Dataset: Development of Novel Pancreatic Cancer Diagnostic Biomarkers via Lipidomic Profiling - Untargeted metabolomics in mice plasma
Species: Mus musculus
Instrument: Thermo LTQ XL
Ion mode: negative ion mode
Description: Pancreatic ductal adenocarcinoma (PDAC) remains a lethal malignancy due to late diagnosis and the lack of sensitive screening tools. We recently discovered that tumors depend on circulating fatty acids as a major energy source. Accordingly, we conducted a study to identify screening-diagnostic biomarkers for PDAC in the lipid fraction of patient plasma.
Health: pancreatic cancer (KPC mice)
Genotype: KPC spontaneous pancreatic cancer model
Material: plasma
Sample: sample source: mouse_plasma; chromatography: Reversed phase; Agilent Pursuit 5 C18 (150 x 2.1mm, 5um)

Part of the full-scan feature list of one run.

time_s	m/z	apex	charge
227	361.2	3.1e5	-
227	292.1	2.1e5	-
228	612.3	5.0e5	1
230	588.3	7.3e5	1
230	524.3	4.6e5	1
231	500.3	5.6e5	1
231	295.2	2.5e5	-
231	285.2	1.8e5	-
231	303.2	1.1e5	-
232	564.3	2.8e6	1
232	476.3	1.4e6	1
232	419.2	7.2e5	1
232	284.2	7.1e5	-
232	240.2	3.9e5	-
232	504.3	2.4e5	-
232	554.3	1.4e5	-
233	615.3	5.6e5	1
235	169.0	7.1e4	-
237	540.3	2.0e6	1
237	480.3	1.8e5	-
237	608.3	7.6e4	-
237	452.3	2.2e5	-
237	333.2	1.7e5	-
238	257.2	7.7e4	-
240	113.0	1.7e5	-
240	191.0	1.1e5	-
240	363.2	9.0e4	-
241	295.2	6.6e4	-
241	566.3	2.6e5	-
242	387.3	1.9e5	-
242	173.0	1.2e5	-
244	335.2	6.8e5	1
244	540.3	4.5e6	1
244	480.3	4.1e5	-
244	478.3	2.2e5	-
245	255.2	5.8e5	-
245	377.3	5.4e5	-
245	417.2	3.5e5	-
245	511.3	1.3e5	-
246	452.3	5.3e6	1
246	321.2	3.5e5	-
246	433.2	2.6e5	-
246	299.3	5.8e5	-
246	285.2	4.3e5	-
246	298.2	2.4e5	-
246	530.3	1.9e5	-
246	311.3	1.8e5	-
247	313.3	5.2e5	-
247	325.3	2.0e5	-
247	339.3	1.5e5	-
248	297.2	2.6e5	-
249	566.3	1.5e6	1
251	478.3	1.0e6	1
251	281.2	1.5e5	-
252	465.3	4.6e6	1
252	271.2	1.2e6	1
253	377.3	3.6e5	-
254	298.2	8.3e5	-
254	433.3	7.6e5	1
254	347.3	1.9e5	-
254	533.3	1.5e5	-
255	277.2	3.2e5	-
255	493.4	2.3e5	-
256	479.3	2.1e5	-
256	436.3	2.1e5	-
257	349.2	1.7e5	-
258	297.2	1.0e5	-
259	447.3	2.7e6	1
259	312.3	2.5e6	-
259	268.2	1.3e6	1
259	343.3	1.5e5	-
259	554.3	2.9e5	-
260	173.0	8.5e4	-
262	526.3	2.9e5	-
264	395.2	1.5e5	-
265	327.2	3.7e6	1
265	313.3	3.6e5	-
265	283.2	3.0e5	-
265	191.0	1.2e6	-
265	568.4	6.7e5	1
265	480.3	2.4e5	-
265	745.6	2.4e5	-
266	669.6	3.6e5	-
266	659.5	2.0e5	-
267	303.2	7.9e5	-
268	349.3	1.2e6	-
268	363.2	7.1e5	-
268	351.3	3.9e5	-
268	113.0	3.5e5	-
268	282.2	1.5e5	-
270	347.3	1.3e6	1
270	389.2	3.6e5	-
270	327.3	3.6e5	-
271	363.2	7.6e6	1
271	299.3	4.3e5	-
272	279.2	3.3e6	1
272	415.3	4.5e5	-
272	461.3	8.1e5	-
272	326.3	6.1e5	-
272	282.2	3.2e5	-
272	405.3	2.4e5	-
273	568.4	1.4e6	1
273	480.3	2.5e6	1
273	374.2	3.5e5	-
273	283.3	2.7e5	-
274	173.0	2.1e5	-
275	205.0	7.9e5	-
278	375.3	1.7e5	-
278	465.3	1.2e5	-
278	169.0	7.4e4	-
279	191.0	1.1e5	-
280	329.2	2.1e5	-
280	309.2	9.2e4	-
281	461.3	3.0e6	1
281	326.3	2.6e6	1
282	299.3	2.6e5	-
284	113.0	2.9e5	-
284	363.3	2.3e5	-
285	377.3	9.7e5	-
285	255.2	5.5e5	-
285	459.3	2.1e5	-
286	340.3	1.3e7	1
286	296.3	6.4e6	1
286	339.2	2.8e5	-
286	475.3	1.8e7	1
286	431.3	3.5e5	-
289	355.3	4.6e5	-
289	857.5	4.4e5	-
289	374.2	3.8e5	-
289	327.3	5.0e5	-
289	833.5	2.6e5	-
289	115.3	2.6e5	-
290	281.2	1.5e6	1
290	404.3	4.2e5	-
290	355.3	5.0e5	-
291	391.2	3.7e5	-
291	341.3	6.0e5	-
291	365.2	5.6e5	-
291	369.3	4.7e5	-
291	539.3	3.5e5	-
291	465.3	3.4e5	-
291	383.4	3.3e5	-
291	313.3	2.0e5	-
292	191.0	3.4e6	1
292	547.3	2.9e5	-
294	247.1	3.6e5	-
295	405.3	2.2e5	-
295	490.3	1.8e5	-
295	395.3	2.1e5	-
296	279.2	3.0e5	-
296	519.3	1.9e5	-
298	411.3	6.1e5	-
299	375.3	1.3e6	1
299	309.2	3.6e5	-
299	391.3	2.3e7	1
300	377.3	2.3e6	1
300	427.3	8.3e5	-
300	379.3	7.4e5	-
300	429.2	2.7e5	-
301	489.3	1.8e6	1
301	354.3	1.2e6	-
301	310.3	6.3e5	-
301	115.3	2.6e5	-
301	205.0	5.1e5	-
301	369.3	1.8e5	-
303	421.3	4.2e5	-
304	417.3	2.8e5	-
305	849.5	4.5e5	1
307	77.2	1.4e5	-
307	885.5	1.1e6	1
307	465.3	4.0e5	-
307	875.5	3.3e5	1
307	373.6	1.0e5	-
308	77.2	1.9e5	-
310	354.3	3.5e6	1
311	489.3	4.8e6	1
311	861.5	3.0e5	-
311	881.5	1.6e5	-
312	337.3	1.9e5	-
317	503.3	1.5e7	1
317	368.3	1.2e7	1
317	324.3	5.1e6	1
317	459.3	2.6e5	-
319	402.3	5.9e5	-
319	393.2	3.9e5	-
319	77.2	2.4e5	-
319	93.4	2.1e5	-
320	115.3	3.4e5	-
320	145.9	2.7e5	-
320	367.2	1.2e6	-
321	431.3	2.6e5	-
321	353.3	6.9e5	-
321	383.4	4.6e5	-
321	369.3	4.3e5	-
321	355.3	4.2e5	-
321	397.4	3.6e5	-
321	465.3	3.5e5	-
321	115.3	3.2e5	-
321	411.4	3.0e5	-
321	321.3	2.5e5	-
322	393.3	6.3e5	-
323	247.1	4.5e5	-
325	901.5	4.1e5	1
325	473.3	1.7e5	-
326	338.3	1.8e5	-
328	877.5	1.0e6	1
328	115.3	2.6e5	-
328	423.3	2.5e5	-
330	503.3	1.3e6	1
330	368.3	9.9e5	-
330	459.3	3.8e5	-
330	419.3	2.3e7	1
330	455.3	1.9e6	1
330	403.3	1.2e6	1
330	439.3	1.1e6	-
330	457.3	6.5e5	-
330	337.3	4.9e5	-
333	352.3	3.7e5	-
333	487.3	3.3e5	-
333	370.3	2.0e5	-
333	579.4	1.7e5	-
334	386.3	2.8e5	-
334	521.3	1.5e5	-
336	449.3	1.0e6	1
336	465.3	8.4e4	-
338	369.3	1.3e5	-
338	481.3	1.7e5	-
338	169.0	8.0e4	-
339	445.3	3.8e6	1
339	397.4	1.3e5	-
339	411.4	1.2e5	-
339	425.4	9.9e4	-
339	93.4	8.3e4	-
339	215.0	8.4e4	-
341	383.4	1.6e5	-
341	885.6	9.5e4	-
341	465.3	7.6e4	-
341	439.4	7.0e4	-
341	433.3	5.6e5	1
342	299.3	6.6e4	-
343	686.5	1.0e5	-
343	474.3	1.1e5	-
343	355.3	7.6e4	-
346	352.3	1.4e6	1
346	487.3	8.0e5	1
348	338.3	1.7e6	1
348	473.3	1.1e6	1
348	77.2	6.0e4	-
349	531.4	2.0e5	-
349	396.3	1.5e5	-
351	299.3	6.3e4	-
351	465.3	5.1e4	-
351	446.4	7.1e4	-
351	250.1	6.0e4	-
353	285.2	5.7e4	-
353	313.3	5.5e4	-
355	257.2	5.6e4	-
357	398.3	2.2e5	-
357	729.6	2.5e5	1
357	719.6	2.4e5	1
357	533.3	1.1e5	-
357	778.6	6.9e4	-
358	249.0	7.9e4	-
358	113.0	2.5e5	-
358	699.6	1.1e5	-
358	709.6	7.3e4	-
358	139.0	5.3e4	-
359	181.0	4.9e4	-
359	243.2	4.9e4	-
362	175.1	4.3e4	-
362	366.3	3.3e5	1
362	501.3	2.4e5	1
364	415.3	9.6e4	-
364	550.4	7.5e4	-
365	643.6	1.9e5	1
365	173.1	5.4e4	-
365	653.6	2.6e5	1
369	447.3	1.7e5	-
369	515.4	6.1e5	1
369	533.3	2.2e5	1
370	380.4	8.4e5	1
370	398.3	4.2e5	1
370	745.5	9.4e4	1
371	414.3	4.3e5	1
371	549.3	2.6e5	1
371	370.3	1.8e5	-
375	824.5	5.0e4	-
376	366.3	2.9e5	1
376	501.3	2.8e5	1
376	173.0	2.1e5	-
376	467.3	5.5e4	-
378	285.2	4.2e4	-
379	760.6	4.8e4	-
380	243.2	4.3e4	-
380	173.1	5.4e4	-
380	299.3	4.3e4	-
380	313.3	4.0e4	-
380	187.1	4.0e4	-
381	411.4	5.0e4	-
381	397.4	4.9e4	-
381	271.2	4.4e4	-
381	229.2	4.2e4	-
381	257.2	4.1e4	-
381	201.1	3.7e4	-
381	425.4	3.7e4	-
381	341.3	2.9e4	-
383	774.5	4.3e4	-
383	733.5	3.7e4	-
387	380.4	1.9e6	1
387	515.4	1.4e6	1
387	77.2	5.3e4	-
387	336.4	5.2e4	-
387	93.4	5.0e4	-
387	471.4	4.1e4	-
387	600.5	7.9e4	-
388	115.3	7.6e4	-
388	146.0	6.4e4	-
388	744.6	8.3e5	1
388	698.6	1.1e5	-
388	734.5	5.7e4	-
393	173.1	3.9e4	-
393	299.3	2.7e4	-
393	850.6	3.4e4	-
393	257.2	2.5e4	-
395	193.0	2.5e4	-
398	826.6	7.4e4	1
398	187.0	1.1e5	-
399	250.1	7.2e4	-
399	207.0	3.4e4	-
400	449.3	3.5e4	-
400	423.3	8.4e4	-
400	160.9	3.2e4	-
400	487.4	3.1e4	-
403	449.3	4.0e4	-
404	747.6	2.0e5	1
404	659.5	7.0e4	1
404	669.6	2.2e4	-
405	115.3	3.7e4	-
407	77.2	2.4e4	-
409	850.6	5.6e4	1
411	513.3	3.2e4	-
411	153.0	2.2e4	-
412	138.0	2.0e4	-
412	425.4	1.7e4	-
413	762.5	7.3e4	1
413	175.0	8.8e4	-
413	207.0	3.4e4	-
414	160.9	2.0e4	-
414	138.0	1.9e4	-
415	356.3	3.8e4	-
416	582.5	1.4e5	1
416	826.6	6.5e4	1
416	661.4	2.3e4	-
420	738.5	2.7e4	-
421	115.3	2.0e4	-
421	153.0	1.6e4	-
422	103.0	1.6e5	-
423	111.0	6.3e4	-
423	138.0	1.7e4	-
425	802.6	9.1e4	1
431	714.5	6.3e4	1
431	279.2	1.7e4	-
434	829.6	2.7e4	-
436	175.0	1.1e5	-
436	187.0	1.1e5	-
436	153.0	4.1e4	-
437	173.0	3.5e5	-
438	740.5	2.8e5	-
438	746.5	1.7e5	-
438	115.3	1.4e5	-
439	772.5	2.7e5	1
439	103.0	1.9e5	-
439	411.4	1.3e5	-
441	257.2	1.4e5	-
442	115.3	2.5e5	-
442	145.9	2.1e5	-
442	77.2	1.8e5	-
442	93.4	1.6e5	-
442	115.3	1.4e5	-
442	341.3	1.2e5	-
443	722.5	1.6e6	1
443	469.3	1.2e6	1
443	495.3	6.6e5	1
443	113.0	4.0e5	-
443	521.3	3.7e5	-
443	115.3	2.2e5	-
443	299.3	1.7e5	-
443	303.2	1.6e5	-
443	77.2	1.6e5	-
443	395.4	1.6e5	-
443	313.3	1.6e5	-
443	271.2	1.5e5	-
443	355.3	1.4e5	-
443	285.2	1.4e5	-
443	439.4	1.4e5	-
443	423.4	1.5e5	-
443	409.4	1.4e5	-
443	243.2	1.3e5	-
444	515.4	3.0e5	-
444	327.3	1.4e5	-
